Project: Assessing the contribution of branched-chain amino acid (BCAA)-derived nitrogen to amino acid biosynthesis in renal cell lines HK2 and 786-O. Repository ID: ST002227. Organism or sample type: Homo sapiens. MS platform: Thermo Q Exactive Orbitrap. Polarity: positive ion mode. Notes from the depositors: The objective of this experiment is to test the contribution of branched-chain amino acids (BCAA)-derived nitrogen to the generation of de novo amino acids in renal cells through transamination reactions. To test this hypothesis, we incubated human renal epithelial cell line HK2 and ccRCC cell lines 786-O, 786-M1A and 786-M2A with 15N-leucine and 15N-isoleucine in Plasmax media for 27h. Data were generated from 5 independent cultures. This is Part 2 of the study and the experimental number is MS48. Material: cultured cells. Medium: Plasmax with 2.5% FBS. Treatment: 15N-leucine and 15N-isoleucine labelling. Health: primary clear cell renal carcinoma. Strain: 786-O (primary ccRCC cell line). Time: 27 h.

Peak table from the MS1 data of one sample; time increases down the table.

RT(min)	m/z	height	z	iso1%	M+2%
3.26	112.061	2.2e5	-	-	-
3.26	144.101	1.6e5	-	-	-
3.26	201.086	1.3e5	-	-	-
3.26	169.032	1.0e5	-	-	-
3.28	128.953	1.2e6	-	-	-
3.28	139.042	9.2e5	-	-	-
3.28	98.984	6.3e5	-	-	-
3.28	218.149	3.3e5	-	-	-
3.28	262.128	2.2e5	-	-	-
3.28	161.024	2.1e5	-	-	-
3.28	168.945	1.7e5	-	-	-
3.28	139.049	1.4e5	-	-	-
3.28	151.111	1.0e5	-	-	-
3.30	180.086	7.9e5	1	8	-
3.30	215.040	4.9e5	-	-	-
3.30	202.067	2.9e5	-	-	-
3.30	346.089	1.1e5	-	-	-
3.32	274.909	1.9e5	-	-	-
3.32	260.148	1.7e5	-	-	-
3.32	336.309	1.4e5	-	-	-
3.32	96.044	1.3e5	-	-	-
3.32	138.054	1.0e5	-	-	-
3.34	136.061	7.9e5	-	-	-
3.34	137.058	2.2e5	-	-	-
3.34	264.195	1.2e5	-	-	-
3.37	327.122	7.8e5	1	13	32
3.37	114.061	4.5e5	-	-	-
3.37	129.065	3.4e5	-	-	-
3.37	218.149	2.6e5	-	-	-
3.37	141.065	2.6e5	-	-	-
3.37	114.060	2.2e5	-	-	-
3.37	538.160	1.6e5	-	-	-
3.37	101.115	1.4e5	-	-	-
3.37	142.116	1.1e5	-	-	-
3.37	483.406	1.0e5	-	-	-
3.39	114.054	5.3e5	-	-	-
3.39	148.060	3.5e5	-	-	-
3.39	325.153	2.9e5	-	-	-
3.39	180.044	1.4e5	-	-	-
3.39	126.066	1.1e5	-	-	-
3.39	319.148	1.0e5	-	-	-
3.41	177.074	4.6e5	-	-	-
3.41	146.117	3.8e5	-	-	-
3.41	155.092	2.2e5	-	-	-
3.41	217.013	1.7e5	-	-	-
3.41	556.439	1.6e5	-	-	-
3.41	155.106	1.2e5	-	-	-
3.41	215.163	1.1e5	-	-	-
3.41	304.210	1.0e5	-	-	-
3.43	106.086	8.2e5	-	-	-
3.43	249.106	6.6e5	-	-	-
3.43	152.021	2.9e5	-	-	-
3.43	346.030	2.2e5	-	-	-
3.43	442.062	1.7e5	-	-	-
3.43	440.065	1.6e5	-	-	-
3.43	310.148	1.3e5	-	-	-
3.43	187.998	1.2e5	-	-	-
3.43	211.129	1.1e5	-	-	-
3.45	228.121	2.1e5	-	-	-
3.45	335.087	1.1e5	-	-	-
3.47	114.070	9.5e5	1	15	37
3.47	230.185	6.8e5	-	-	-
3.47	352.196	3.8e5	-	-	-
3.47	317.253	3.2e5	-	-	-
3.47	210.170	3.0e5	-	-	-
3.47	114.081	2.5e5	-	-	-
3.47	376.170	2.3e5	-	-	-
3.47	86.071	2.0e5	-	-	-
3.47	349.113	1.8e5	-	-	-
3.47	306.253	1.4e5	-	-	-
3.49	313.105	1.0e6	-	-	-
3.49	229.154	5.1e5	-	-	-
3.49	115.050	4.7e5	-	-	-
3.49	114.077	4.3e5	-	-	-
3.49	115.086	3.9e5	-	-	-
3.49	137.068	3.4e5	-	-	-
3.49	224.112	2.7e5	-	-	-
3.49	245.148	1.4e5	-	-	-
3.49	346.243	1.3e5	-	-	-
3.52	235.128	3.3e5	-	-	-
3.52	210.219	2.9e5	-	-	-
3.52	114.033	2.6e5	-	-	-
3.52	210.096	2.1e5	-	-	-
3.52	158.117	1.6e5	-	-	-
3.52	297.164	1.5e5	-	-	-
3.52	112.120	1.4e5	-	-	-
3.52	137.045	1.0e5	-	-	-
3.54	100.112	1.1e6	-	-	-
3.54	314.106	6.1e5	-	-	-
3.54	139.017	4.4e5	-	-	-
3.54	228.268	1.6e5	-	-	-
3.54	144.138	1.4e5	-	-	-
3.54	321.296	1.3e5	-	-	-
3.54	117.065	1.3e5	-	-	-
3.54	80.049	1.1e5	-	-	-
3.54	288.190	1.0e5	-	-	-
3.56	211.130	1.0e6	-	-	-
3.56	232.114	4.4e5	-	-	-
3.56	134.080	1.9e5	-	-	-
3.56	332.116	1.5e5	-	-	-
3.56	151.032	1.5e5	-	-	-
3.56	95.060	1.3e5	-	-	-
3.56	254.139	1.3e5	-	-	-
3.56	107.966	1.2e5	-	-	-
3.58	121.084	8.2e5	-	-	-
3.58	236.129	5.3e5	-	-	-
3.58	192.122	5.2e5	-	-	-
3.58	276.179	4.9e5	-	-	-
3.58	367.186	4.5e5	-	-	-
3.58	120.065	2.9e5	-	-	-
3.58	81.044	2.4e5	-	-	-
3.58	366.190	1.6e5	-	-	-
3.60	210.166	1.1e6	1	12	-
3.60	122.081	5.6e5	-	-	-
3.60	320.293	4.4e5	-	-	-
3.60	210.213	4.4e5	-	-	-
3.60	210.116	4.2e5	-	-	-
3.60	263.109	2.7e5	-	-	-
3.60	166.092	2.6e5	-	-	-
3.60	320.242	2.4e5	-	-	-
3.60	237.086	2.1e5	-	-	-
3.60	233.168	1.6e5	-	-	-
3.60	235.133	1.4e5	-	-	-
3.60	164.066	1.4e5	-	-	-
3.60	400.178	1.4e5	-	-	-
3.63	103.054	1.2e6	1	11	-
3.63	166.078	3.2e5	-	-	-
3.63	94.065	2.1e5	-	-	-
3.63	196.079	1.7e5	-	-	-
3.63	303.094	1.6e5	-	-	-
3.63	246.132	1.2e5	-	-	-
3.63	237.195	1.2e5	-	-	-
3.65	354.191	1.1e6	1	17	-
3.65	118.065	4.5e5	-	-	-
3.65	353.195	2.8e5	-	-	-
3.65	144.080	2.6e5	-	-	-
3.65	131.049	2.5e5	-	-	-
3.65	216.083	2.3e5	-	-	-
3.65	266.135	2.3e5	-	-	-
3.65	159.112	1.3e5	-	-	-
3.65	494.082	1.3e5	-	-	-
3.65	253.263	1.2e5	-	-	-
3.65	492.085	1.2e5	-	-	-
3.67	207.112	5.2e5	-	-	-
3.67	192.086	4.0e5	-	-	-
3.67	174.075	2.9e5	-	-	-
3.67	149.059	2.7e5	-	-	-
3.67	242.157	2.4e5	-	-	-
3.67	107.049	2.2e5	-	-	-
3.67	142.086	2.0e5	-	-	-
3.67	172.057	1.8e5	-	-	-
3.67	404.216	1.6e5	-	-	-
3.67	295.026	1.4e5	-	-	-
3.67	250.179	1.3e5	-	-	-
3.67	223.095	1.3e5	-	-	-
3.67	200.200	1.2e5	-	-	-
3.69	210.050	6.3e5	-	-	-
3.69	237.022	4.8e5	-	-	-
3.69	228.097	4.7e5	-	-	-
3.69	222.148	3.2e5	-	-	-
3.69	190.086	3.0e5	-	-	-
3.69	331.221	2.3e5	-	-	-
3.69	167.083	2.1e5	-	-	-
3.69	210.220	1.9e5	-	-	-
3.69	210.169	1.9e5	-	-	-
3.69	250.042	1.9e5	-	-	-
3.69	369.111	1.4e5	-	-	-
3.69	139.050	1.2e5	-	-	-
3.71	210.145	1.0e6	-	-	-
3.71	409.197	1.7e5	-	-	-
3.71	310.165	1.2e5	-	-	-
3.71	158.092	1.1e5	-	-	-
3.71	274.175	1.1e5	-	-	-
3.74	118.049	2.1e5	-	-	-
3.74	161.128	1.7e5	-	-	-
3.74	298.095	1.5e5	-	-	-
3.74	143.081	1.3e5	-	-	-
3.76	159.062	2.5e5	-	-	-
3.76	227.138	2.4e5	-	-	-
3.76	236.163	2.0e5	-	-	-
3.76	242.006	1.1e5	-	-	-
3.78	315.114	3.5e5	-	-	-
3.78	463.168	2.1e5	-	-	-
3.78	296.162	1.4e5	-	-	-
3.78	275.123	1.4e5	-	-	-
3.80	98.984	6.3e5	-	-	-
3.80	112.112	5.8e5	-	-	-
3.80	461.171	3.2e5	-	-	-
3.80	139.097	2.7e5	-	-	-
3.80	204.086	1.7e5	-	-	-
3.80	151.032	1.6e5	-	-	-
3.80	239.105	1.5e5	-	-	-
3.80	139.049	1.1e5	-	-	-
3.82	244.078	1.8e5	-	-	-
3.84	261.191	6.8e5	1	12	-
3.84	251.123	3.6e5	-	-	-
3.84	98.060	1.3e5	-	-	-
3.84	250.987	1.2e5	-	-	-
3.86	137.045	3.4e5	-	-	-
3.86	199.068	2.6e5	-	-	-
